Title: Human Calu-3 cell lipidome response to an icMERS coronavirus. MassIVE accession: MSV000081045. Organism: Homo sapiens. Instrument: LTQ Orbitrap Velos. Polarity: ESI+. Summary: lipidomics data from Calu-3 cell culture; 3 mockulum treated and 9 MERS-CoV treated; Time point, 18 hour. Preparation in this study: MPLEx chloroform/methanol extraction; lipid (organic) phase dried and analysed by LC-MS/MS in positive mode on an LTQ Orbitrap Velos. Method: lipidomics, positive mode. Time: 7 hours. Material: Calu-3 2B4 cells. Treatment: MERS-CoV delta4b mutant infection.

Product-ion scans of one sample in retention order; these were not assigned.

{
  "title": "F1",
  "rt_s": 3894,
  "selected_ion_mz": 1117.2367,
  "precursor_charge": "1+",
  "mz_array": [325.017, 341.067, 538.171, 768.550, 805.149, 839.868, 954.139, 955.184, 977.556, 980.278, 982.977, 993.450, 994.282, 1008.672, 1009.352, 1010.241, 1028.014, 1029.082, 1032.757, 1055.635, 1057.354, 1068.224, 1082.277, 1083.154, 1086.901, 1099.056, 1100.101, 1101.082],
  "intensity_array": [5, 5, 6, 6, 5, 18, 5, 6, 5, 9, 8, 17, 69, 9, 17, 100, 9, 25, 8, 8, 17, 19, 27, 5, 6, 21, 41, 8]
}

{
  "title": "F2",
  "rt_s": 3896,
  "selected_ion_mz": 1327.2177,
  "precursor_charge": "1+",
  "mz_array": [685.248, 838.907, 1069.069, 1100.135, 1101.990, 1115.194, 1116.327, 1170.468, 1189.429, 1190.240, 1190.962, 1204.210, 1205.533, 1206.198, 1207.192, 1220.054, 1221.408, 1222.203, 1232.635, 1241.195, 1269.329, 1271.065, 1278.131, 1279.806, 1293.132, 1294.243, 1310.982, 1311.894],
  "intensity_array": [5, 6, 6, 5, 9, 4, 6, 4, 20, 49, 5, 16, 48, 100, 4, 7, 32, 81, 4, 10, 9, 5, 99, 7, 6, 50, 13, 8]
}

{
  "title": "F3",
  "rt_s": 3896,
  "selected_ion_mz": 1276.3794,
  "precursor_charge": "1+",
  "mz_array": [631.686, 682.805, 708.537, 838.792, 839.849, 906.822, 929.591, 981.415, 1027.223, 1100.237, 1101.117, 1115.215, 1145.882, 1149.767, 1159.697, 1174.118, 1176.226, 1187.079, 1188.155, 1189.096, 1192.617, 1217.305, 1240.922, 1246.020, 1258.982, 1260.068, 1268.896, 1271.168],
  "intensity_array": [3, 5, 4, 4, 13, 4, 6, 5, 7, 5, 37, 25, 8, 7, 5, 3, 4, 5, 17, 100, 5, 5, 5, 4, 13, 19, 8, 8]
}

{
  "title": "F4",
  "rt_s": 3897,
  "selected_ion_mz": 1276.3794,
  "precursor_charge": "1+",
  "mz_array": [503.136, 548.524, 588.607, 641.639, 658.556, 670.234, 699.676, 730.263, 839.803, 994.894, 1084.988, 1095.777, 1099.261, 1100.111, 1106.509, 1114.193, 1152.637, 1173.307, 1186.473, 1187.242, 1188.105, 1192.023, 1216.174, 1216.811, 1231.303, 1233.013, 1258.155, 1259.397],
  "intensity_array": [7, 4, 6, 4, 6, 4, 4, 8, 4, 6, 4, 4, 14, 28, 5, 30, 4, 6, 7, 27, 100, 5, 7, 7, 4, 5, 15, 13]
}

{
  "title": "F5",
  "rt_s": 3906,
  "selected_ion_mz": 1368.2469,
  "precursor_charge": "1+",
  "mz_array": [429.158, 741.395, 808.152, 822.424, 875.755, 944.335, 1052.099, 1134.694, 1145.214, 1176.036, 1194.257, 1242.030, 1263.666, 1264.289, 1278.967, 1280.257, 1280.898, 1290.101, 1291.656, 1308.516, 1309.583, 1310.379, 1325.798, 1333.419, 1350.347, 1351.139, 1352.215, 1368.251],
  "intensity_array": [10, 12, 13, 10, 11, 9, 11, 9, 12, 33, 10, 9, 15, 30, 15, 18, 12, 8, 10, 18, 10, 12, 21, 8, 41, 11, 13, 100]
}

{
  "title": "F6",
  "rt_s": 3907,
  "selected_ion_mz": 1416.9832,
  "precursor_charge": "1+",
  "mz_array": [782.593, 799.706, 825.489, 827.459, 843.556, 845.599, 853.537, 869.399, 871.514, 879.353, 897.607, 986.099, 1100.000, 1137.816, 1188.119, 1202.124, 1262.063, 1274.880, 1276.043, 1278.454, 1292.133, 1327.694, 1350.208, 1356.172, 1364.073, 1381.388, 1398.363, 1399.182],
  "intensity_array": [16, 16, 31, 17, 54, 16, 35, 28, 100, 15, 30, 15, 16, 16, 42, 14, 56, 59, 95, 18, 65, 18, 25, 17, 67, 17, 20, 36]
}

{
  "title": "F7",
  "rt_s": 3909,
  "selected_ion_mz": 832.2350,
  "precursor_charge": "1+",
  "mz_array": [147.065, 149.045, 207.032, 221.084, 225.042, 239.095, 266.999, 281.050, 285.009, 295.103, 299.061, 326.965, 341.017, 344.976, 355.069, 359.028, 400.984, 415.036, 418.994, 429.088, 489.055],
  "intensity_array": [14, 24, 8, 48, 13, 10, 14, 52, 13, 2, 23, 7, 29, 5, 100, 14, 13, 23, 2, 7, 2]
}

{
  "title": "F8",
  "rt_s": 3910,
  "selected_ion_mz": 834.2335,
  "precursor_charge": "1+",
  "mz_array": [147.065, 149.044, 207.032, 221.084, 222.084, 223.080, 225.042, 239.094, 266.998, 281.050, 282.051, 283.048, 285.009, 299.061, 300.061, 301.058, 341.017, 342.017, 343.015, 355.069, 356.070, 357.067, 359.028, 400.984, 402.981, 415.035, 416.036, 417.034],
  "intensity_array": [24, 42, 13, 77, 18, 17, 20, 16, 17, 67, 23, 26, 19, 30, 10, 13, 31, 15, 20, 100, 51, 67, 13, 11, 11, 17, 12, 20]
}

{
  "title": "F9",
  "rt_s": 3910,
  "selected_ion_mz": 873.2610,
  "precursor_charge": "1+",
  "mz_array": [184.123, 185.098, 274.962, 492.340, 506.121, 549.270, 593.304, 599.652, 619.083, 687.787, 688.827, 689.815, 731.778, 771.719, 772.887, 796.128, 801.482, 811.003, 813.611, 814.669, 827.815, 829.652, 837.554, 854.895, 855.858, 856.656, 858.810, 860.676],
  "intensity_array": [40, 16, 32, 13, 14, 18, 12, 73, 11, 39, 22, 18, 15, 10, 26, 11, 10, 13, 80, 63, 13, 38, 10, 100, 90, 31, 24, 12]
}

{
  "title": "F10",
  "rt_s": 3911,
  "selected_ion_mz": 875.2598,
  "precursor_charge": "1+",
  "mz_array": [340.070, 347.381, 349.276, 464.699, 466.442, 488.432, 577.512, 601.567, 689.825, 690.749, 691.775, 692.771, 718.826, 733.552, 734.954, 751.774, 752.800, 783.641, 796.894, 814.759, 815.706, 816.817, 831.737, 832.710, 840.144, 856.826, 858.227, 859.795],
  "intensity_array": [4, 3, 4, 4, 4, 5, 5, 29, 22, 28, 6, 4, 3, 12, 6, 6, 6, 3, 5, 5, 100, 89, 18, 12, 6, 7, 15, 3]
}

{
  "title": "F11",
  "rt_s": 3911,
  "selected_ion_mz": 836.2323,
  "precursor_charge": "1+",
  "mz_array": [147.065, 149.044, 151.041, 221.084, 222.084, 223.080, 225.042, 266.999, 267.999, 268.995, 281.050, 282.051, 283.048, 284.048, 285.008, 286.009, 287.006, 299.060, 301.058, 328.962, 341.016, 343.014, 355.069, 356.070, 357.067, 358.067, 361.025, 402.981],
  "intensity_array": [51, 82, 30, 100, 36, 54, 31, 37, 21, 37, 78, 47, 72, 21, 39, 22, 30, 33, 34, 22, 27, 42, 38, 39, 71, 26, 22, 25]
}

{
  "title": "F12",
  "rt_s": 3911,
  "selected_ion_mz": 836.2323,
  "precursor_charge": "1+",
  "mz_array": [221.067, 267.005, 268.080, 269.004, 281.082, 282.038, 283.050, 284.040, 285.060, 343.066, 355.106, 356.117, 357.107, 358.095, 359.099, 429.152, 430.149, 431.131, 432.144, 433.138, 504.236, 505.186, 506.176, 507.183, 579.242, 581.250, 792.689, 819.091],
  "intensity_array": [4, 9, 6, 9, 18, 13, 19, 6, 6, 6, 52, 50, 100, 37, 30, 3, 4, 14, 6, 5, 5, 16, 10, 11, 3, 5, 4, 10]
}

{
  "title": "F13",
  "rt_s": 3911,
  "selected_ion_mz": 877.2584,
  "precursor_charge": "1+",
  "mz_array": [95.085, 146.981, 164.008, 167.814, 184.073, 185.077, 236.992, 269.897, 291.801, 327.280, 411.888, 454.141, 577.129, 590.546, 597.510, 671.625, 672.636, 693.608, 736.620, 817.606, 818.605],
  "intensity_array": [3, 18, 3, 2, 100, 4, 3, 3, 3, 2, 3, 3, 3, 3, 2, 10, 4, 10, 3, 15, 8]
}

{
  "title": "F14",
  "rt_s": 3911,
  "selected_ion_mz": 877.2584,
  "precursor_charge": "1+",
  "mz_array": [183.989, 577.773, 693.812, 694.746, 735.644, 736.727, 753.739, 788.983, 789.841, 817.594, 818.637, 819.507, 833.668, 834.701, 858.890, 859.921],
  "intensity_array": [6, 2, 6, 2, 6, 3, 3, 2, 2, 100, 44, 3, 10, 4, 4, 4]
}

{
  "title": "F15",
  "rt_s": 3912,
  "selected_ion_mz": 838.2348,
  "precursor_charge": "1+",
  "mz_array": [147.065, 149.045, 151.041, 221.084, 222.085, 223.080, 224.082, 281.051, 282.051, 283.048, 284.048, 285.045, 301.059, 343.015, 344.015, 345.012, 355.069, 356.070, 357.067, 358.067, 359.064, 360.064, 417.033, 418.034, 419.032, 654.614, 655.619, 779.611],
  "intensity_array": [21, 37, 23, 46, 28, 49, 16, 28, 25, 55, 25, 20, 25, 25, 18, 21, 29, 34, 100, 67, 66, 19, 17, 16, 20, 28, 58, 30]
}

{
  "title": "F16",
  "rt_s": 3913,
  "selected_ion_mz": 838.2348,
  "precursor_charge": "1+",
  "mz_array": [267.018, 269.016, 271.018, 281.078, 282.080, 283.083, 284.071, 285.053, 343.081, 355.156, 356.158, 357.132, 358.122, 359.110, 360.098, 361.110, 431.192, 432.170, 433.232, 505.189, 506.262, 507.207, 508.216, 509.210, 778.751, 779.729, 795.721, 821.054],
  "intensity_array": [5, 12, 5, 11, 11, 25, 12, 11, 5, 25, 36, 94, 64, 75, 21, 11, 9, 9, 11, 9, 10, 17, 7, 6, 100, 52, 6, 10]
}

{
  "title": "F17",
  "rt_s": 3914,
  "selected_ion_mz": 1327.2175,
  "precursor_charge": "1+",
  "mz_array": [576.529, 824.796, 1030.533, 1033.088, 1100.814, 1114.872, 1143.061, 1187.542, 1189.035, 1203.242, 1205.078, 1221.006, 1224.344, 1226.929, 1243.497, 1256.775, 1266.369, 1267.965, 1268.956, 1276.507, 1277.175, 1284.020, 1284.970, 1292.680, 1293.330, 1307.257, 1310.209, 1310.972],
  "intensity_array": [9, 11, 10, 11, 22, 13, 10, 13, 61, 10, 29, 52, 26, 15, 13, 11, 9, 14, 17, 39, 100, 19, 17, 20, 78, 27, 40, 33]
}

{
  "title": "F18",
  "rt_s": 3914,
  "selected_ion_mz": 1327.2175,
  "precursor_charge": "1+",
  "mz_array": [646.617, 745.803, 830.711, 918.950, 925.006, 1012.111, 1114.313, 1161.240, 1171.722, 1188.285, 1202.111, 1204.152, 1220.106, 1229.952, 1238.984, 1240.103, 1242.760, 1253.108, 1267.047, 1269.008, 1276.258, 1283.073, 1284.720, 1292.193, 1301.061, 1309.306, 1310.307, 1310.981],
  "intensity_array": [13, 14, 14, 20, 15, 17, 16, 13, 21, 46, 30, 13, 27, 20, 52, 43, 19, 21, 75, 17, 100, 19, 21, 81, 17, 89, 35, 14]
}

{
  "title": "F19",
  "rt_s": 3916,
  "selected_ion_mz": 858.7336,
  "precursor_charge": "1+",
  "mz_array": [120.965, 124.999, 167.979, 184.073, 185.076, 815.584, 858.728],
  "intensity_array": [4, 6, 4, 100, 4, 3, 19]
}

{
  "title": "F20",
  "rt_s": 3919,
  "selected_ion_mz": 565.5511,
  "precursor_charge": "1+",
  "mz_array": [113.001, 122.998, 127.005, 141.014, 151.035, 155.017, 169.080, 183.080, 197.186, 211.153, 239.222, 253.171, 257.159, 281.314, 291.271, 297.305, 309.211, 323.403, 327.348, 351.422, 379.363, 397.348, 407.398, 536.671, 537.580, 546.535, 547.559, 548.588],
  "intensity_array": [13, 5, 16, 19, 6, 25, 25, 29, 16, 8, 20, 44, 8, 17, 44, 39, 100, 5, 6, 12, 13, 6, 11, 5, 5, 5, 28, 9]
}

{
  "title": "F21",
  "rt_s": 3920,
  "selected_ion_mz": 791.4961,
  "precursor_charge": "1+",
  "mz_array": [183.982, 321.960, 417.467, 435.436, 605.664, 606.643, 645.626, 648.815, 649.735, 650.682, 667.683, 671.613, 693.673, 731.635, 747.623, 772.815, 773.908, 774.575],
  "intensity_array": [13, 22, 51, 100, 8, 55, 8, 4, 17, 11, 11, 3, 5, 5, 2, 7, 11, 11]
}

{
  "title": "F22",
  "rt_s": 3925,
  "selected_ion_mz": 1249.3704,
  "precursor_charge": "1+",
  "mz_array": [355.021, 428.706, 429.321, 430.283, 431.087, 758.170, 846.792, 923.448, 1026.552, 1029.145, 1056.618, 1073.069, 1088.036, 1089.107, 1116.913, 1143.483, 1161.307, 1162.069, 1163.177, 1186.523, 1187.321, 1190.936, 1215.155, 1217.437, 1220.933, 1232.339, 1233.315, 1241.717],
  "intensity_array": [27, 13, 23, 18, 11, 18, 13, 18, 11, 11, 16, 18, 17, 16, 11, 12, 41, 100, 40, 11, 30, 25, 28, 12, 12, 19, 21, 38]
}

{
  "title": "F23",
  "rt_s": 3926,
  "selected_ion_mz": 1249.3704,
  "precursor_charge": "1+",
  "mz_array": [355.197, 429.263, 518.681, 666.996, 857.707, 875.630, 901.715, 932.122, 941.320, 943.971, 1005.991, 1014.226, 1020.470, 1027.080, 1064.138, 1124.349, 1132.037, 1161.011, 1162.154, 1164.542, 1185.806, 1186.537, 1189.339, 1190.962, 1205.677, 1206.890, 1231.314, 1232.244],
  "intensity_array": [8, 8, 9, 9, 15, 14, 13, 9, 9, 8, 9, 11, 13, 12, 9, 11, 10, 100, 11, 14, 23, 13, 21, 8, 9, 10, 24, 30]
}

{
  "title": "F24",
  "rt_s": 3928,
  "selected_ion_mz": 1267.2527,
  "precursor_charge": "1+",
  "mz_array": [461.749, 789.121, 824.830, 839.757, 852.118, 865.045, 892.798, 938.909, 1031.468, 1036.125, 1040.464, 1104.949, 1105.998, 1128.046, 1142.108, 1143.638, 1155.021, 1160.091, 1177.164, 1178.995, 1179.908, 1190.785, 1207.160, 1216.117, 1222.162, 1232.130, 1249.226, 1250.269],
  "intensity_array": [6, 8, 10, 7, 6, 6, 7, 5, 7, 6, 10, 6, 8, 33, 10, 11, 5, 37, 10, 23, 17, 7, 7, 100, 8, 45, 53, 14]
}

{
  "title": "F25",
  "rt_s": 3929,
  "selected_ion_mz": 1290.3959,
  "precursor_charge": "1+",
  "mz_array": [682.440, 683.567, 715.936, 784.906, 842.111, 883.797, 901.134, 1011.220, 1025.083, 1088.884, 1097.996, 1099.111, 1129.097, 1181.996, 1187.147, 1200.481, 1203.282, 1217.316, 1228.894, 1231.388, 1232.171, 1238.161, 1249.308, 1255.053, 1256.435, 1272.931, 1274.436, 1283.773],
  "intensity_array": [35, 37, 29, 30, 38, 31, 28, 23, 24, 25, 32, 34, 20, 24, 46, 21, 34, 25, 52, 35, 32, 29, 21, 22, 30, 51, 100, 26]
}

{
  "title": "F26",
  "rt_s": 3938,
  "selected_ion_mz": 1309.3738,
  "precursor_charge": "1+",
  "mz_array": [281.099, 325.073, 341.143, 343.026, 355.133, 356.123, 357.132, 429.143, 430.271, 431.155, 503.197, 504.240, 505.289, 579.219, 1013.795, 1038.851, 1086.888, 1148.089, 1221.804, 1223.037, 1248.938, 1250.916, 1259.186, 1260.531, 1261.377, 1275.377, 1292.079, 1293.347],
  "intensity_array": [10, 13, 23, 8, 34, 9, 11, 49, 10, 7, 23, 22, 13, 10, 6, 8, 9, 9, 49, 20, 10, 6, 9, 44, 100, 7, 9, 9]
}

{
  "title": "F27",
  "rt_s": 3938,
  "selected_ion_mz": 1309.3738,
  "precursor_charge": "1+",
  "mz_array": [281.038, 340.964, 355.057, 356.148, 371.093, 372.155, 429.094, 430.171, 443.340, 503.235, 504.193, 577.324, 1022.374, 1146.045, 1147.139, 1205.172, 1219.007, 1220.799, 1222.039, 1244.314, 1257.976, 1258.968, 1259.769, 1260.387, 1273.876, 1274.571, 1290.877, 1291.936],
  "intensity_array": [17, 16, 51, 18, 11, 9, 48, 30, 7, 20, 13, 11, 6, 6, 8, 8, 6, 43, 27, 7, 9, 28, 22, 100, 16, 28, 13, 15]
}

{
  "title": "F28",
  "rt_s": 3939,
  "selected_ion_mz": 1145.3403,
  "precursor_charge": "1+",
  "mz_array": [250.999, 267.072, 269.857, 283.042, 301.251, 327.022, 341.017, 355.084, 356.130, 357.057, 371.144, 372.054, 373.230, 429.146, 430.192, 431.173, 445.186, 445.977, 447.171, 503.146, 519.093, 520.264, 940.874, 1056.904, 1057.987, 1058.961, 1087.829, 1100.833],
  "intensity_array": [30, 20, 21, 18, 19, 31, 93, 100, 74, 53, 82, 22, 40, 73, 44, 52, 70, 37, 72, 37, 31, 29, 20, 24, 63, 34, 26, 18]
}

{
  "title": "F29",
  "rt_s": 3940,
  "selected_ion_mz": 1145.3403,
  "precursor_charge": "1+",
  "mz_array": [250.989, 267.994, 281.092, 297.007, 325.051, 326.021, 340.990, 342.070, 355.137, 356.105, 371.193, 372.203, 429.195, 430.191, 445.292, 446.257, 519.284, 906.913, 923.047, 948.976, 1057.225, 1057.956, 1070.972, 1083.038, 1085.101, 1099.647, 1127.114, 1128.227],
  "intensity_array": [22, 16, 38, 11, 24, 13, 60, 23, 100, 54, 96, 15, 95, 15, 75, 42, 30, 11, 11, 11, 71, 44, 11, 11, 18, 20, 18, 11]
}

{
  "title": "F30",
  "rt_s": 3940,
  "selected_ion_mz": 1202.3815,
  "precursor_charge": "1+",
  "mz_array": [281.045, 309.242, 355.182, 429.161, 471.655, 504.326, 616.751, 797.258, 816.362, 842.849, 859.720, 879.699, 946.554, 953.190, 981.358, 999.887, 1041.311, 1091.192, 1099.154, 1115.272, 1115.944, 1142.926, 1144.223, 1171.639, 1173.123, 1185.047, 1186.121, 1188.801],
  "intensity_array": [20, 23, 49, 25, 26, 26, 20, 22, 23, 21, 20, 17, 28, 18, 17, 23, 54, 19, 24, 100, 19, 53, 44, 18, 17, 58, 49, 22]
}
